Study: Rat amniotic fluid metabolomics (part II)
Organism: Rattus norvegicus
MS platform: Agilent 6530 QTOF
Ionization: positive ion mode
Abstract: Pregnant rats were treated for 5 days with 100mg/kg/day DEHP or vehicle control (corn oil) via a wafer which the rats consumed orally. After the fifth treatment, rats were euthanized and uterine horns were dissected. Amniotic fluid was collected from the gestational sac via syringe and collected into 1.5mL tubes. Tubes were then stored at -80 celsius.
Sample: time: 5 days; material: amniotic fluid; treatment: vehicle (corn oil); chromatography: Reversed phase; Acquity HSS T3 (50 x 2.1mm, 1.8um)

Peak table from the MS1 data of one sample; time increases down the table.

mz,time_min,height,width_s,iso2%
747.212,8.52,4.2e3,5,35
777.243,8.52,3.6e3,7,-
385.105,8.52,3.3e3,5,-
778.238,8.52,3.0e3,7,-
774.232,8.52,2.8e3,4,-
723.254,8.52,2.4e3,5,-
234.581,8.52,1.0e4,8,-
347.150,8.52,5.0e3,5,-
169.576,8.52,5.0e3,8,-
335.125,8.52,4.9e3,6,-
204.561,8.52,4.2e3,8,-
427.091,8.53,1.0e4,7,-
773.232,8.53,5.7e3,6,-
190.089,8.53,5.4e3,9,-
162.053,8.53,3.2e3,8,-
184.561,8.54,2.2e3,8,-
485.124,8.54,2.2e3,8,-
432.106,8.55,5.1e3,9,-
211.097,8.55,3.5e3,7,-
467.154,8.55,3.3e3,8,-
181.085,8.55,2.3e3,12,-
558.168,8.55,2.3e3,7,-
211.094,8.56,4.4e3,8,-
148.076,8.60,5.5e3,5,-
143.998,8.62,3.9e3,49,-
140.068,8.69,2.5e3,138,-
138.532,8.71,3.4e3,5,-
238.108,8.72,6.7e3,5,-
260.090,8.73,5.1e3,5,-
159.043,8.73,2.5e3,8,-
437.236,8.75,7.3e3,5,-
184.995,8.77,3.1e3,12,-
593.796,8.81,4.1e3,5,-
594.545,8.82,2.8e3,12,-
593.794,8.82,5.2e3,12,-
594.044,8.86,6.1e3,12,-
594.295,8.87,4.8e3,13,-
85.043,8.87,2.8e3,8,-
239.137,8.88,2.3e3,5,-
245.128,8.91,3.8e3,4,-
267.114,8.92,3.7e3,4,-
285.149,8.92,1.2e4,5,-
371.147,8.92,1.1e4,4,-
433.118,8.92,7.1e3,5,-
183.573,8.92,6.2e3,5,-
226.082,8.92,5.7e3,5,-
241.159,8.92,5.3e3,5,-
204.087,8.92,4.9e3,5,-
366.192,8.92,2.5e3,4,-
345.170,8.92,2.4e3,5,-
214.573,8.92,2.3e3,5,-
205.568,8.93,7.7e3,5,-
368.139,8.93,2.4e3,5,-
185.052,8.93,2.3e3,5,-
206.069,8.93,2.2e3,5,-
127.984,8.94,2.6e3,5,-
192.066,8.99,7.5e3,7,-
116.028,9.17,2.3e3,392,-
184.994,9.19,3.3e3,15,-
85.043,9.22,2.8e3,6,-
189.547,9.26,5.5e3,6,-
321.096,9.27,7.2e3,5,-
169.034,9.27,3.1e3,4,-
383.067,9.28,2.8e3,6,-
227.125,9.33,2.2e3,8,-
151.036,9.44,2.6e3,74,-
481.263,9.47,5.8e3,4,-
204.105,9.55,1.2e4,5,6
149.003,9.56,2.3e3,79,-
184.993,9.57,3.8e3,26,-
113.963,9.63,2.2e3,5,-
184.992,9.75,3.1e3,5,-
205.085,9.76,2.1e3,5,-
186.994,9.83,2.1e3,19,-
199.131,9.89,2.2e3,5,-
149.003,9.90,2.4e3,28,-
144.986,9.91,2.2e3,92,-
471.198,9.93,5.8e3,7,41
313.199,9.95,3.0e3,5,-
184.993,9.99,3.7e3,27,-
475.326,10.00,5.7e3,6,8
127.985,10.02,3.2e3,110,-
163.133,10.07,5.1e3,5,-
525.289,10.11,5.0e3,4,-
230.144,10.12,4.5e3,6,-
168.986,10.21,2.1e3,37,-
131.106,10.22,4.3e3,4,-
207.159,10.23,8.3e3,5,-
291.113,10.23,6.1e3,5,-
123.057,10.23,4.0e3,5,-
73.066,10.23,2.5e3,5,-
143.033,10.23,2.2e3,39,-
143.031,10.31,2.3e3,3,-
207.159,10.38,7.4e3,6,-
291.112,10.38,4.9e3,5,-
73.066,10.38,3.0e3,5,-
131.106,10.38,4.0e3,4,-
870.407,10.39,3.0e3,6,-
190.087,10.41,2.6e3,7,-
291.113,10.49,3.2e3,5,-
73.066,10.49,2.2e3,4,-
213.160,10.53,3.5e3,6,-
151.036,10.53,2.4e3,37,-
143.034,10.53,2.1e3,12,-
740.214,10.57,2.5e3,24,-
740.380,10.59,2.9e3,27,-
634.754,10.60,2.6e3,16,-
740.547,10.61,2.9e3,25,-
168.985,10.63,2.3e3,17,-
233.079,10.65,9.5e3,5,-
179.105,10.65,8.5e3,5,-
253.177,10.65,2.2e3,5,-
253.175,10.66,2.5e3,5,-
285.096,10.68,1.3e4,5,-
740.713,10.68,2.2e3,25,-
184.992,10.68,4.4e3,51,-
569.315,10.69,2.6e3,4,-
247.095,10.70,4.1e3,5,-
171.102,10.76,2.9e3,6,-
134.546,10.76,2.3e3,5,-
211.095,10.77,8.0e3,5,-
209.096,11.07,2.7e3,4,-
151.040,11.07,2.1e3,8,-
149.003,11.08,2.6e3,272,-
227.127,11.11,3.6e3,7,-
195.104,11.11,2.8e3,4,-
249.111,11.13,8.3e3,5,-
136.041,11.14,2.1e3,27,-
163.040,11.16,5.6e3,5,-
168.985,11.24,2.4e3,23,-
186.992,11.33,2.2e3,19,-
229.141,11.34,5.4e3,5,-
142.966,11.47,5.3e3,179,-
588.409,11.54,2.9e3,5,-
186.990,11.58,2.4e3,14,-
143.032,11.58,2.3e3,35,-
140.068,11.60,2.3e3,76,-
139.967,11.64,2.2e3,12,-
213.066,11.68,6.1e3,5,-
191.085,11.68,3.3e3,6,-
277.048,11.70,3.1e3,5,-
151.036,11.88,2.3e3,56,-
361.143,11.90,2.2e3,4,-
227.127,11.94,2.1e3,8,-
186.992,11.98,2.4e3,38,-
168.985,12.04,2.9e3,30,-
151.035,12.04,2.1e3,8,-
143.032,12.09,2.4e3,39,-
136.042,12.14,2.3e3,31,-
293.138,12.16,6.1e3,5,-
348.219,12.19,2.3e3,4,-
476.301,12.24,6.3e3,5,-
195.103,12.29,2.4e3,4,-
144.985,12.29,2.4e3,103,-
168.985,12.29,2.4e3,12,-
140.992,12.30,2.1e3,4,-
186.990,12.38,2.4e3,12,-
186.993,12.57,2.3e3,17,-
145.956,12.61,2.3e3,164,-
170.989,12.64,2.2e3,32,-
140.994,12.65,2.2e3,11,-
299.112,12.69,6.3e3,5,-
151.037,12.71,2.8e3,42,-
144.985,12.75,2.5e3,40,-
291.158,12.83,4.8e3,5,-
145.955,12.83,2.3e3,5,-
170.988,12.83,2.2e3,8,-
136.041,12.86,2.1e3,22,-
140.994,12.92,2.5e3,2,-
143.032,12.93,2.5e3,64,-
168.985,12.97,2.9e3,65,-
194.120,13.04,3.3e3,5,-
136.042,13.04,2.2e3,48,-
249.123,13.04,2.1e3,3,-
563.201,13.12,2.2e3,7,72
173.978,13.18,2.1e3,44,-
203.104,13.19,2.3e3,5,-
222.958,13.19,2.3e3,3,-
140.993,13.39,2.6e3,8,-
140.991,13.49,2.5e3,6,-
236.072,13.53,6.2e3,6,-
214.089,13.54,2.1e3,6,-
631.008,13.56,2.8e3,6,-
140.994,13.60,2.6e3,8,-
222.960,13.61,2.6e3,433,-
249.114,13.62,2.9e3,4,-
168.984,13.70,3.1e3,34,-
144.984,13.74,2.7e3,57,-
185.117,13.74,2.8e3,6,-
140.987,13.75,2.3e3,13,-
225.112,13.76,7.5e3,5,-
186.992,13.76,2.7e3,11,-
140.995,13.79,2.4e3,6,-
145.956,13.81,2.5e3,63,-
140.068,13.87,2.2e3,123,-
168.985,13.88,3.4e3,30,-
149.005,13.88,2.2e3,5,-
151.036,13.90,2.7e3,88,-
186.990,13.99,3.0e3,23,-
115.958,14.02,3.2e3,306,-
144.983,14.03,2.2e3,5,-
140.994,14.08,2.6e3,6,-
187.133,14.15,2.3e3,8,-
155.108,14.17,2.7e3,7,-
209.116,14.18,1.0e4,7,-
345.207,14.23,1.1e4,5,6
367.190,14.24,4.4e3,4,-
163.113,14.27,2.1e3,7,-
143.032,14.34,2.3e3,52,-
200.026,14.34,2.2e3,14,-
140.987,14.39,2.4e3,11,-
213.147,14.43,4.2e3,7,-
129.024,14.44,2.2e3,7,-
186.989,14.45,3.0e3,23,-
140.993,14.45,2.6e3,8,-
173.977,14.47,2.4e3,63,-
237.162,14.51,4.0e3,6,-
331.206,14.53,8.5e3,6,-
209.118,14.54,1.3e4,5,-
377.197,14.54,1.1e4,5,-
394.223,14.54,4.0e3,5,-
317.137,14.55,5.7e3,5,-
415.153,14.55,2.7e3,6,-
277.145,14.55,4.6e3,5,-
208.577,14.55,3.7e3,5,-
261.111,14.56,9.4e3,6,-
140.991,14.58,2.7e3,6,-
325.145,14.59,2.3e3,5,-
191.164,14.65,3.5e3,7,-
59.050,14.65,2.5e3,6,-
140.993,14.65,2.3e3,6,-
192.139,14.70,2.1e3,4,-
216.196,14.70,9.4e3,5,-
140.990,14.72,2.6e3,4,-
144.984,14.74,2.8e3,45,-
136.040,14.78,2.2e3,5,-
142.967,14.82,6.1e3,346,-
143.032,14.83,2.4e3,25,-
293.173,14.84,9.5e3,5,7
140.994,14.85,2.8e3,14,-
324.227,14.89,2.2e3,7,-
277.145,14.90,4.5e3,12,-
186.990,14.92,3.0e3,24,-
168.016,14.96,2.5e3,167,-
265.142,14.97,3.1e3,5,-
177.058,15.01,2.6e3,4,-
186.988,15.03,3.1e3,11,-
177.055,15.03,2.5e3,6,-
139.967,15.05,2.7e3,238,-
347.186,15.06,3.2e3,5,-
297.169,15.09,3.2e3,9,-
173.977,15.09,2.2e3,39,-
297.167,15.10,3.3e3,8,-
151.557,15.11,3.6e3,6,-
307.087,15.11,3.5e3,6,-
302.107,15.11,3.2e3,6,-
205.017,15.11,3.1e3,6,-
57.071,15.11,2.5e3,6,-
261.083,15.12,2.4e3,4,-
331.117,15.17,2.2e3,3,-
233.116,15.18,3.7e3,5,-
149.004,15.18,2.2e3,58,-
143.031,15.23,2.5e3,22,-
277.176,15.24,2.3e3,3,-
186.991,15.25,3.1e3,14,-
129.023,15.25,2.1e3,6,-
254.173,15.27,6.5e3,5,-
255.165,15.27,2.7e3,4,-
140.993,15.28,3.1e3,9,-
232.192,15.28,2.2e3,4,-
186.988,15.30,3.1e3,10,-
255.160,15.30,2.5e3,3,-
151.035,15.31,2.3e3,7,-
165.091,15.35,8.2e3,5,-
278.152,15.35,8.0e3,5,-
179.571,15.35,6.2e3,5,-
300.134,15.35,3.3e3,5,-
363.113,15.35,2.6e3,5,-
277.152,15.35,7.5e3,5,-
261.149,15.35,4.0e3,5,-
585.270,15.37,2.3e3,5,-
443.206,15.41,2.4e3,5,-
186.989,15.42,3.5e3,31,-
132.003,15.44,4.5e3,683,-
369.205,15.46,1.2e4,5,-
347.222,15.46,1.0e4,5,-
235.168,15.49,2.5e3,6,-
299.127,15.52,7.4e3,5,-
129.024,15.52,2.5e3,10,-
265.178,15.55,3.7e3,3,-
273.112,15.55,2.4e3,3,-
182.985,15.60,9.2e3,718,-
129.028,15.65,2.1e3,8,-
315.138,15.65,2.4e3,5,-
480.281,15.67,2.4e3,8,18
140.991,15.69,2.6e3,5,-
144.984,15.75,2.8e3,31,-
261.095,15.75,3.7e3,7,-
551.355,15.75,2.2e3,6,-
561.400,15.79,3.5e3,2,-
247.132,15.79,2.5e3,4,-
129.025,15.80,2.4e3,5,-
237.147,15.80,2.4e3,8,-
140.993,15.82,3.0e3,4,-
140.988,15.83,2.8e3,8,-
282.141,15.85,3.5e3,4,-
162.086,15.85,2.8e3,5,-
141.573,15.86,2.6e3,5,-
245.116,15.90,9.7e3,5,-
223.133,15.91,5.0e3,5,-
140.989,15.92,3.1e3,7,-
277.148,15.95,3.0e3,5,-
255.160,15.95,2.3e3,7,-
247.130,15.99,5.8e3,7,-
225.145,15.99,2.9e3,9,-
223.117,16.00,1.3e4,8,-
96.962,16.02,4.6e3,631,-
139.967,16.03,2.9e3,32,-
129.027,16.05,2.3e3,19,-
140.992,16.06,3.1e3,5,-
140.987,16.09,3.2e3,11,-
151.037,16.09,2.5e3,116,-
298.179,16.15,2.2e3,7,-
268.189,16.15,7.4e3,6,-
211.169,16.16,3.2e3,7,-
193.158,16.16,3.0e3,6,-
298.183,16.16,2.5e3,8,-
161.097,16.17,8.0e3,6,-
312.150,16.17,7.2e3,6,6
133.576,16.17,3.9e3,6,-
477.367,16.17,3.6e3,6,-
266.154,16.18,2.8e3,8,-
140.584,16.19,2.5e3,6,-
183.080,16.20,2.8e3,6,-
156.991,16.26,2.1e3,16,-
140.990,16.27,2.9e3,13,-
143.032,16.29,6.1e3,16,-
122.054,16.29,2.5e3,7,-
186.989,16.35,3.6e3,44,-
271.168,16.35,2.1e3,5,-
249.181,16.36,2.2e3,3,-
140.962,16.41,2.1e3,6,-
441.189,16.42,9.1e3,5,-
140.993,16.43,3.5e3,6,-
151.036,16.44,2.5e3,69,-
97.970,16.45,5.8e3,497,-
409.164,16.49,9.2e3,5,-
140.990,16.50,2.8e3,9,-
129.027,16.50,2.7e3,24,-
289.178,16.53,3.6e3,6,-
140.962,16.54,2.3e3,4,-
224.097,16.59,3.8e3,5,-
144.986,16.64,2.5e3,4,-
186.988,16.67,4.3e3,19,-
140.994,16.68,3.0e3,19,-
136.040,16.68,2.1e3,8,-
275.162,16.70,4.6e3,6,-
235.167,16.70,4.2e3,4,-
343.154,16.70,4.0e3,5,-
199.072,16.77,3.0e3,5,-
299.162,16.77,2.5e3,4,-
123.004,16.78,5.1e3,516,-
443.139,16.78,4.3e3,5,-
397.143,16.79,2.7e3,5,-
209.120,16.79,2.3e3,5,-
139.968,16.84,2.6e3,36,-
144.984,16.89,3.0e3,71,-
246.153,16.90,5.6e3,8,10
275.162,16.91,3.7e3,5,-
245.152,16.91,3.5e3,5,-
322.164,16.91,2.4e3,6,-
293.163,16.92,2.2e3,7,-
348.991,16.95,3.5e3,8,101
140.991,16.95,3.3e3,11,-
140.962,16.96,2.1e3,5,-
155.029,17.01,2.3e3,97,-
139.970,17.02,2.2e3,7,-
173.975,17.02,2.1e3,34,-
391.210,17.03,2.2e3,6,-
273.111,17.05,9.6e3,6,-
168.984,17.06,4.2e3,228,-
259.097,17.06,2.8e3,5,-
214.918,17.07,2.7e3,100,-
249.112,17.12,5.8e3,4,-
206.154,17.16,1.0e4,5,-
302.270,17.16,2.8e3,5,-
307.189,17.16,2.8e3,7,-
293.159,17.17,2.7e3,11,-
371.185,17.18,3.0e3,5,-
261.630,17.20,2.8e3,7,-
484.305,17.21,3.5e3,6,-
275.160,17.25,2.7e3,5,-
156.991,17.25,2.3e3,14,-
359.328,17.26,7.5e3,5,-
287.270,17.27,4.6e3,5,-
271.169,17.30,3.6e3,6,-
230.248,17.31,8.6e3,5,-
282.203,17.31,2.8e3,7,-
282.205,17.32,3.2e3,8,-
139.968,17.32,2.7e3,31,-
